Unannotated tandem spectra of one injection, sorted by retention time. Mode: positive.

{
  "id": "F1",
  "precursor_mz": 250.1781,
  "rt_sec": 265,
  "mass_to_charge": [161.1000, 216.0922, 222.1190, 234.1965, 250.1809],
  "h": [9, 7, 7, 11, 100]
}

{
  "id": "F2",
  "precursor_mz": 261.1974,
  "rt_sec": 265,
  "mass_to_charge": [147.0855, 150.0540, 176.1284, 191.0865, 191.1588, 192.1576, 201.1485, 219.0934, 243.1575, 261.1956],
  "h": [17, 26, 17, 16, 56, 24, 5, 18, 18, 100]
}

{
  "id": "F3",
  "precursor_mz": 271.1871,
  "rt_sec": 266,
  "mass_to_charge": [149.0098, 206.8327, 211.1506, 218.1782, 235.1672, 249.0070, 254.0642, 271.1881],
  "h": [6, 6, 9, 5, 13, 4, 12, 100]
}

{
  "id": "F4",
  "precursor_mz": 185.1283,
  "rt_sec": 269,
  "mass_to_charge": [159.0028, 160.9636, 161.1005, 185.1260],
  "h": [6, 6, 20, 100]
}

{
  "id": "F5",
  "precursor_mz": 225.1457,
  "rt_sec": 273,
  "mass_to_charge": [171.0802, 175.0327, 197.1179, 199.9954, 225.1451],
  "h": [14, 12, 12, 10, 100]
}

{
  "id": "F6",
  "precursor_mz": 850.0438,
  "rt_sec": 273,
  "mass_to_charge": [208.0959, 229.9149, 238.9538, 247.9317, 254.9636, 256.9445, 299.9202, 339.1968, 344.9410, 408.7640, 413.2789, 431.9313, 451.9349, 451.9891, 492.9764, 519.6973, 523.9257, 563.9551, 563.9715, 583.9549, 655.9722, 675.9677, 693.9600, 807.8502, 807.9238, 807.9995, 809.0149, 850.0533],
  "h": [6, 5, 5, 4, 7, 4, 5, 5, 5, 4, 5, 5, 9, 4, 5, 5, 5, 13, 14, 4, 7, 7, 4, 5, 7, 100, 16, 51]
}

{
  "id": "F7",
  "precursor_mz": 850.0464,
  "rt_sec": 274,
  "mass_to_charge": [155.9832, 227.9214, 232.9194, 245.9234, 250.9137, 251.1481, 299.9173, 317.9273, 319.9235, 339.0006, 409.9693, 431.9309, 471.2716, 472.8820, 523.9516, 543.9630, 563.8854, 563.9630, 565.9558, 583.9747, 644.1880, 655.9734, 675.9601, 736.3741, 808.0061, 808.9703, 809.0213, 850.0367],
  "h": [6, 11, 9, 8, 8, 8, 10, 11, 14, 7, 6, 7, 6, 7, 10, 6, 9, 11, 6, 9, 7, 12, 12, 8, 100, 12, 13, 58]
}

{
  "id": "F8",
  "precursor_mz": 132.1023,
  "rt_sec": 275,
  "mass_to_charge": [86.0975, 132.0983],
  "h": [55, 100]
}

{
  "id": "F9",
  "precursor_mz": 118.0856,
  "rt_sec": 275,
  "mass_to_charge": [76.9295, 118.0878],
  "h": [34, 100]
}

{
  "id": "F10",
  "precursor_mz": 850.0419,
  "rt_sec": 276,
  "mass_to_charge": [210.0639, 219.1080, 219.1353, 229.1080, 243.9576, 245.9373, 256.9284, 282.0157, 299.9275, 319.8973, 319.9382, 341.9385, 344.9477, 458.2166, 523.9583, 524.9464, 537.8416, 563.9808, 655.9433, 655.9772, 675.9794, 676.9667, 677.4887, 807.8254, 807.9261, 807.9978, 809.0065, 850.0462],
  "h": [4, 4, 4, 4, 4, 7, 5, 4, 6, 4, 5, 5, 4, 4, 7, 4, 4, 9, 6, 4, 15, 5, 5, 5, 16, 100, 25, 53]
}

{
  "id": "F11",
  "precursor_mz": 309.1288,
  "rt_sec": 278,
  "mass_to_charge": [116.0701, 162.0571, 184.8882, 249.1126, 264.2413, 275.0587, 290.2177, 293.1781, 306.0808, 307.1751, 309.1244],
  "h": [17, 9, 10, 7, 6, 12, 9, 10, 4, 10, 100]
}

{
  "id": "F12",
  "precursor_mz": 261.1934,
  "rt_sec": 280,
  "mass_to_charge": [113.0628, 156.0856, 167.0790, 178.1616, 203.1587, 205.0834, 243.1932, 261.1957],
  "h": [9, 9, 9, 13, 9, 9, 8, 100]
}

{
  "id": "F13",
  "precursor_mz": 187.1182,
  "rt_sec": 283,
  "mass_to_charge": [169.0266, 170.0948, 181.1196, 187.1179],
  "h": [18, 16, 6, 100]
}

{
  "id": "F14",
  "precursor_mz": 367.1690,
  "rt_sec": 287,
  "mass_to_charge": [192.0798, 194.1484, 221.0033, 223.9980, 233.1190, 235.0668, 237.1436, 243.0673, 249.0627, 323.0950, 350.0775, 365.1421, 367.1741],
  "h": [13, 9, 8, 13, 11, 10, 10, 7, 12, 13, 7, 5, 100]
}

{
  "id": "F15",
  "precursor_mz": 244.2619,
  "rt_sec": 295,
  "mass_to_charge": [95.0898, 120.0871, 153.1225, 169.0892, 191.1787, 197.1105, 244.2633],
  "h": [26, 19, 19, 12, 12, 14, 100]
}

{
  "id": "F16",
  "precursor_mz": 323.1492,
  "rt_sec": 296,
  "mass_to_charge": [117.9941, 175.0776, 197.1173, 227.1409, 247.1151, 261.0663, 261.2317, 281.1338, 289.1989, 299.0871, 303.0531, 304.2414, 307.2428, 317.0961, 319.1082, 321.2331, 323.1453],
  "h": [29, 15, 17, 17, 17, 21, 30, 22, 23, 36, 13, 30, 22, 16, 16, 18, 100]
}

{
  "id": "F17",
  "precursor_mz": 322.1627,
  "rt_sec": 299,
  "mass_to_charge": [179.0678, 197.1193, 211.0789, 219.0954, 263.1017, 263.1266, 264.1172, 266.8384, 294.0823, 303.2188, 303.2405, 306.2404],
  "h": [19, 12, 12, 7, 21, 100, 16, 19, 16, 16, 12, 19]
}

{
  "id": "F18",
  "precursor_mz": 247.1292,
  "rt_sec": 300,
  "mass_to_charge": [246.1286, 247.1300, 247.5267],
  "h": [4, 100, 1]
}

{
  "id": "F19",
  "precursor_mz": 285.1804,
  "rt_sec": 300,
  "mass_to_charge": [85.0662, 130.0590, 187.1593, 212.0662, 225.1136, 225.1509, 226.0154, 226.1552, 241.0987, 244.2073, 267.1258, 267.1865, 283.2641],
  "h": [18, 17, 14, 14, 23, 100, 5, 21, 15, 21, 19, 21, 21]
}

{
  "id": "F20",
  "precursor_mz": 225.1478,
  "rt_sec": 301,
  "mass_to_charge": [150.0987, 172.9608, 178.0645, 191.1702, 197.1204, 207.1305, 208.8817, 211.1170, 225.1490],
  "h": [7, 13, 7, 8, 9, 7, 7, 8, 100]
}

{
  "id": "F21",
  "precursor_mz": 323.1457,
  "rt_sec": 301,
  "mass_to_charge": [107.0710, 177.1639, 185.1307, 189.0548, 227.1198, 258.9991, 263.1132, 266.2401, 304.2973, 305.2570, 307.1335, 321.2385, 323.1425],
  "h": [18, 11, 14, 16, 18, 18, 15, 13, 14, 14, 20, 12, 100]
}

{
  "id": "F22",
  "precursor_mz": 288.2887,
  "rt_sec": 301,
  "mass_to_charge": [116.0699, 228.1488, 244.2657, 247.1322, 248.1320, 266.0910, 268.8855, 269.2660, 270.2740, 288.2890],
  "h": [4, 3, 3, 18, 6, 4, 2, 2, 5, 100]
}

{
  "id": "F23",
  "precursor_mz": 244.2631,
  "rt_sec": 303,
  "mass_to_charge": [120.0739, 132.1048, 153.9817, 181.1644, 183.1287, 222.8105, 226.1470, 244.2613],
  "h": [33, 15, 10, 12, 21, 4, 16, 100]
}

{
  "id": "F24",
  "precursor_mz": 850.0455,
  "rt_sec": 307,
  "mass_to_charge": [215.9771, 224.0217, 225.9270, 236.9366, 237.9826, 245.9339, 246.9142, 254.9678, 285.0193, 299.9205, 328.9123, 370.9675, 431.9474, 452.9531, 465.1040, 467.9593, 472.9405, 480.2567, 523.9100, 578.6010, 675.9610, 694.0071, 695.9568, 808.0059, 808.9979, 809.4747, 810.0009, 850.0560],
  "h": [5, 5, 5, 5, 4, 5, 5, 7, 4, 5, 6, 8, 11, 7, 6, 5, 5, 6, 5, 5, 15, 5, 5, 100, 19, 5, 7, 55]
}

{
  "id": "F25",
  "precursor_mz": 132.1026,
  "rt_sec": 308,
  "mass_to_charge": [86.0972, 87.0812, 132.1037],
  "h": [36, 10, 100]
}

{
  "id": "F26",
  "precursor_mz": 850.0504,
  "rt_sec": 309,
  "mass_to_charge": [213.1382, 244.9157, 248.8996, 277.0651, 306.0906, 313.1989, 319.8689, 319.9183, 324.9260, 341.8769, 357.9568, 359.9403, 379.1962, 412.9227, 431.1554, 449.9518, 451.9569, 470.9526, 543.9548, 563.9760, 583.9783, 655.9777, 675.9755, 801.2578, 807.9257, 808.0030, 809.0120, 850.0555],
  "h": [6, 6, 6, 7, 7, 7, 7, 10, 6, 7, 5, 6, 7, 10, 6, 10, 9, 6, 8, 7, 6, 11, 10, 7, 12, 100, 22, 28]
}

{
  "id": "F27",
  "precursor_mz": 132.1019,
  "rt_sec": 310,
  "mass_to_charge": [86.0992, 87.1005, 132.0994],
  "h": [23, 16, 100]
}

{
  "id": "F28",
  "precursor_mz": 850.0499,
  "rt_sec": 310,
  "mass_to_charge": [183.9533, 237.1136, 248.9167, 255.9203, 292.9235, 301.9144, 308.9601, 319.9308, 335.9402, 386.9807, 389.9078, 471.8646, 523.9125, 523.9446, 543.9595, 563.9885, 618.3713, 627.9645, 628.3333, 675.9567, 676.0004, 695.9822, 808.0067, 808.9854, 809.0270, 809.9797, 810.0172, 850.0560],
  "h": [4, 5, 6, 4, 6, 6, 5, 5, 5, 5, 5, 5, 6, 7, 6, 6, 5, 5, 5, 13, 10, 5, 100, 8, 8, 4, 5, 38]
}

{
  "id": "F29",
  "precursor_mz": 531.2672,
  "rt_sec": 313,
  "mass_to_charge": [111.0425, 118.0651, 118.0817, 119.0847, 120.0917, 129.0563, 133.0647, 135.0811, 145.0939, 157.1017, 213.0879, 227.0943, 243.0989, 254.1344, 261.1057, 263.1270, 264.1360, 307.1126, 308.1219, 319.1705, 351.0096, 397.1883, 412.1697, 412.1956, 413.1854, 415.2230, 453.1441, 511.8921],
  "h": [4, 5, 13, 100, 11, 7, 15, 7, 9, 4, 7, 7, 8, 4, 6, 16, 7, 9, 5, 4, 5, 11, 4, 6, 4, 9, 4, 5]
}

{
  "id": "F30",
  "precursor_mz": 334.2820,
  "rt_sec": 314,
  "mass_to_charge": [123.0453, 135.0081, 136.9269, 190.9565, 211.1494, 230.0847, 237.1360, 247.2869, 285.1092, 310.0126, 311.0489, 317.2539, 317.2729, 318.1999, 319.2719, 334.2791],
  "h": [23, 14, 17, 22, 16, 11, 17, 17, 11, 10, 7, 10, 11, 9, 15, 100]
}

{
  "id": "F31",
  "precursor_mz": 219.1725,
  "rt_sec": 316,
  "mass_to_charge": [136.9310, 173.1189, 204.1488, 213.9714, 219.1706],
  "h": [10, 10, 12, 20, 100]
}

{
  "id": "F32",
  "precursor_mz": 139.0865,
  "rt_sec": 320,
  "mass_to_charge": [121.0629, 139.0860],
  "h": [10, 100]
}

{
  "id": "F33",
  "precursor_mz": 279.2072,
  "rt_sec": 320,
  "mass_to_charge": [175.1495, 205.0724, 227.0146, 231.1220, 237.0909, 247.1824, 258.1026, 262.2169, 279.2067],
  "h": [8, 7, 10, 5, 2, 21, 6, 9, 100]
}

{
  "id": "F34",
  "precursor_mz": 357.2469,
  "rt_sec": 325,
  "mass_to_charge": [122.8621, 238.0433, 244.1348, 252.1249, 255.1670, 255.2649, 262.0627, 263.2627, 267.1940, 271.1929, 283.1693, 284.1872, 285.1526, 301.1904, 302.2006, 311.2076, 327.2336, 328.2333, 331.2046, 335.8207, 337.2377, 339.2095, 343.2394],
  "h": [52, 30, 42, 46, 48, 63, 40, 36, 52, 31, 23, 88, 47, 100, 35, 60, 16, 41, 27, 40, 50, 52, 25]
}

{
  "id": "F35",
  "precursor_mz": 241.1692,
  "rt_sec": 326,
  "mass_to_charge": [126.1443, 130.0638, 141.1286, 226.1469, 233.0893, 241.1700],
  "h": [11, 4, 4, 4, 11, 100]
}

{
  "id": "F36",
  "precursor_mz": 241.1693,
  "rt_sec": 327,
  "mass_to_charge": [108.0361, 128.0789, 211.1307, 225.1420, 226.1524, 241.1722],
  "h": [14, 12, 9, 19, 8, 100]
}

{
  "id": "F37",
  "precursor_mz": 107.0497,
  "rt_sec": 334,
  "mass_to_charge": [107.0315, 107.0503, 107.1210],
  "h": [13, 100, 3]
}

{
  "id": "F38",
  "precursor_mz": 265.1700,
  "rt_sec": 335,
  "mass_to_charge": [172.1027, 193.1012, 236.1198, 241.0240, 265.1698],
  "h": [4, 5, 4, 4, 100]
}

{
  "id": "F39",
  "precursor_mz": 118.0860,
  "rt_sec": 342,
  "mass_to_charge": [118.0466, 118.0676, 118.0853, 118.1207],
  "h": [9, 24, 100, 13]
}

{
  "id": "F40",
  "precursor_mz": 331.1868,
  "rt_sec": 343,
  "mass_to_charge": [85.1033, 134.9655, 255.2161, 263.1536, 271.1159, 276.1603, 285.9962, 311.1819, 329.2746, 331.1858],
  "h": [8, 6, 5, 5, 1, 11, 5, 5, 4, 100]
}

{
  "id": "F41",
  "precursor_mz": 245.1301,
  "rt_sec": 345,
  "mass_to_charge": [120.0370, 126.1385, 170.0675, 202.1254, 240.8602, 243.1446, 245.1269],
  "h": [11, 18, 11, 9, 9, 4, 100]
}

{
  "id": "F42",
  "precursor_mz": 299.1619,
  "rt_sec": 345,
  "mass_to_charge": [239.0123, 257.2395, 259.1331, 269.0040, 270.8919, 275.2304, 279.2417, 283.2863, 297.1997],
  "h": [53, 100, 33, 58, 47, 36, 41, 53, 48]
}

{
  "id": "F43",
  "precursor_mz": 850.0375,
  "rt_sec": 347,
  "mass_to_charge": [185.1133, 228.9106, 236.9483, 238.9504, 246.9136, 258.9724, 315.1115, 339.9273, 442.0029, 451.9624, 465.0757, 473.9601, 475.2745, 509.3372, 543.9583, 552.0110, 563.9501, 566.1807, 584.9487, 655.9572, 675.9766, 677.9526, 700.0241, 808.0032, 808.8721, 808.9637, 809.0038, 816.4586],
  "h": [7, 6, 4, 6, 5, 5, 6, 4, 6, 6, 4, 4, 6, 5, 15, 4, 5, 9, 6, 5, 21, 4, 5, 100, 8, 9, 12, 4]
}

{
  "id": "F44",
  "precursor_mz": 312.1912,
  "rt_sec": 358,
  "mass_to_charge": [189.1525, 194.0517, 248.2289, 250.1871, 271.0878, 271.1256, 271.1664, 272.1626, 288.2518, 289.1731, 290.1809, 294.2859, 295.2355],
  "h": [11, 13, 10, 17, 10, 11, 100, 29, 4, 38, 10, 9, 15]
}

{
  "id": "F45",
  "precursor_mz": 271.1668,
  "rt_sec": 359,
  "mass_to_charge": [85.1044, 99.0775, 133.1094, 231.1714, 235.1904, 243.0920, 252.1991, 253.2249, 266.0941, 268.7051, 271.1706],
  "h": [21, 15, 17, 25, 21, 11, 17, 6, 17, 5, 100]
}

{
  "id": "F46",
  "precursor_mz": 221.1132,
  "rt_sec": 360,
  "mass_to_charge": [151.1139, 165.0513, 179.1039, 193.1106, 221.1166],
  "h": [13, 25, 12, 13, 100]
}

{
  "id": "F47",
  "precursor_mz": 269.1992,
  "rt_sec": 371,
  "mass_to_charge": [83.0826, 95.0687, 109.1016, 141.0772, 175.1417, 181.1203, 191.0328, 195.1711, 207.2104, 211.0470, 211.1483, 227.1417, 234.1892, 235.2024, 251.1949, 253.2041, 269.1969],
  "h": [11, 5, 9, 11, 5, 10, 11, 2, 5, 2, 5, 7, 4, 10, 6, 2, 100]
}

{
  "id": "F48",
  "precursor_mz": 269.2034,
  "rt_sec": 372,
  "mass_to_charge": [82.9353, 95.0868, 127.1127, 165.1293, 181.0732, 188.9246, 207.2052, 209.7780, 211.1313, 217.1998, 246.0641, 251.1957, 253.2139, 269.2004],
  "h": [13, 15, 18, 20, 19, 18, 10, 4, 10, 11, 9, 14, 21, 100]
}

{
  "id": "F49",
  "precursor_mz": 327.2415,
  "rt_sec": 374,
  "mass_to_charge": [121.0804, 168.1475, 213.1308, 215.1145, 237.0969, 242.1432, 243.1456, 253.1255, 255.1391, 269.1554, 270.1362, 271.1797, 272.1802, 295.2107, 297.1964, 311.2160, 311.2586, 312.2087, 327.2409],
  "h": [1, 1, 1, 3, 1, 1, 1, 1, 1, 2, 1, 14, 2, 1, 2, 1, 1, 1, 100]
}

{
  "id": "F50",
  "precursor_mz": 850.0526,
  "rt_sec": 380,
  "mass_to_charge": [86.0629, 141.0638, 216.1359, 228.9025, 266.9250, 269.9280, 297.9273, 301.1464, 305.1839, 340.7026, 412.9217, 430.2427, 431.9376, 441.9941, 451.9249, 472.9541, 543.9681, 557.4218, 586.9468, 593.3477, 655.9487, 655.9874, 675.9890, 807.5924, 807.9053, 808.0023, 808.9989, 850.0410],
  "h": [10, 7, 7, 8, 6, 6, 7, 10, 6, 6, 6, 6, 8, 8, 7, 7, 11, 8, 7, 6, 9, 9, 15, 8, 13, 100, 12, 51]
}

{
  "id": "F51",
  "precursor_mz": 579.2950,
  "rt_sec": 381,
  "mass_to_charge": [178.0551, 227.9840, 298.2444, 301.0941, 301.1374, 302.1321, 302.1494, 307.2255, 312.8983, 314.0065, 320.1327, 344.2278, 367.8652, 368.8476, 377.7548, 428.3077, 437.1456, 577.3508],
  "h": [10, 10, 6, 14, 100, 7, 7, 3, 6, 5, 5, 6, 5, 4, 5, 6, 5, 3]
}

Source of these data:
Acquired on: maXis
Study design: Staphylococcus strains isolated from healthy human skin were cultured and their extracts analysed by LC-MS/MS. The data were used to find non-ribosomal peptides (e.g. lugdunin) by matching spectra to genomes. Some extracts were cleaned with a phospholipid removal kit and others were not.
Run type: blank
Data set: Staphylococcus healthy skin isolates
